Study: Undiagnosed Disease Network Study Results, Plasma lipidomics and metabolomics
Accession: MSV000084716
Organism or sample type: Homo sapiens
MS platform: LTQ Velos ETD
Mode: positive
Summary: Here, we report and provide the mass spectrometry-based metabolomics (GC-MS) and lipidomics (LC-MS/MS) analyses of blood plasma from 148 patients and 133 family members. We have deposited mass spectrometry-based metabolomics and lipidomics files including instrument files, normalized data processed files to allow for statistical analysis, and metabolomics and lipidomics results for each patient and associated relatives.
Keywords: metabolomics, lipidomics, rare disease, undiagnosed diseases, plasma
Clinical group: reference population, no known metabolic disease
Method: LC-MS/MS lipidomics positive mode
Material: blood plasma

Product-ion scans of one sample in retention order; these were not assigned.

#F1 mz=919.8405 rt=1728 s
               m/z  RelativeIntensity
=====================================
          603.5916               0.23
          604.6044               0.31
          605.7573               0.28
          617.7296               0.24
          619.7734               1.00
          620.7583               0.71
          621.7000               0.57
          901.0150               0.32
          902.0013               0.70
          902.9543               0.36

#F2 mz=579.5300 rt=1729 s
               m/z  RelativeIntensity
=====================================
          123.1313               0.16
          137.1053               0.20
          151.1723               0.13
          221.2417               0.12
          239.2178               1.00
          240.2349               0.20
          249.2623               0.14
          265.2669               0.40
          266.2758               0.45
          267.2681               0.64

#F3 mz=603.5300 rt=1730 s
               m/z  RelativeIntensity
=====================================
          135.1124               0.09
          149.1448               0.09
          163.1435               0.05
          165.1786               0.04
          247.2529               0.24
          265.2601               1.00
          321.3017               0.17
          339.3042               0.29
          529.5323               0.17
          547.5853               0.04

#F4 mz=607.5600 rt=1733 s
               m/z  RelativeIntensity
=====================================
          247.2642               0.25
          265.3064               1.00
          266.3031               0.89
          267.2895               0.53
          268.2772               0.32
          321.2676               0.15
          322.3125               0.18
          341.3459               0.19
          342.3364               0.23
          532.5861               0.21

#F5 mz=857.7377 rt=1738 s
               m/z  RelativeIntensity
=====================================
          151.0755               0.13
          165.0911               1.00
          175.0756               0.30
          177.0911               0.14
          179.1068               0.45
          189.0912               0.08
          219.1382               0.08
          441.3734               0.52
          443.3888               0.16
          591.4409               0.10

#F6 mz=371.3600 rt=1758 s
               m/z  RelativeIntensity
=====================================
          204.2040               0.38
          216.1904               0.46
          230.1963               0.38
          234.2444               0.37
          243.2235               0.50
          244.2265               1.00
          258.2507               0.74
          260.2384               0.64
          274.2844               0.56
          288.2957               0.54

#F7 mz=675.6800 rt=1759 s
               m/z  RelativeIntensity
=====================================
          305.2705               0.92
          306.2834               1.00
          307.2819               0.38

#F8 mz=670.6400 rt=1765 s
               m/z  RelativeIntensity
=====================================
          283.2570               0.30
          284.3223               0.40
          312.3879               0.20
          313.2560               0.19
          369.3305               0.23
          370.4000               0.40
          612.6810               0.16
          652.6205               0.97
          653.5510               0.37
          670.6342               1.00

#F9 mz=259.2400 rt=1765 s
               m/z  RelativeIntensity
=====================================
          133.1169               0.46
          135.0909               0.20
          147.1205               0.76
          149.1212               0.25
          161.1345               0.25
          163.1375               0.25
          177.1525               0.19
          203.2035               1.00
          217.2558               0.19
          231.1659               0.21

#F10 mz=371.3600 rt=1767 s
               m/z  RelativeIntensity
=====================================
          162.1427               0.42
          234.2548               0.40
          243.2224               0.39
          244.2424               1.00
          245.2355               0.45
          258.2513               0.60
          259.2650               0.46
          260.2554               0.58
          274.2578               0.53
          288.2783               0.55

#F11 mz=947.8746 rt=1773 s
               m/z  RelativeIntensity
=====================================
          577.5713               0.43
          578.5736               0.50
          647.6550               1.00
          648.7235               0.86
          650.7509               0.24
          673.6423               0.70
          674.6917               0.72
          929.3774               0.27
          930.2214               0.34
          930.9454               0.26

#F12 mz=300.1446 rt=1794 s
               m/z  RelativeIntensity
=====================================
          199.0200               0.57
          200.0445               0.35
          225.1811               0.09
          240.2010               0.21
          254.2226               0.08
          258.1272               0.15
          265.2011               0.08
          281.3010               0.11
          282.2617               0.62
          283.2148               1.00
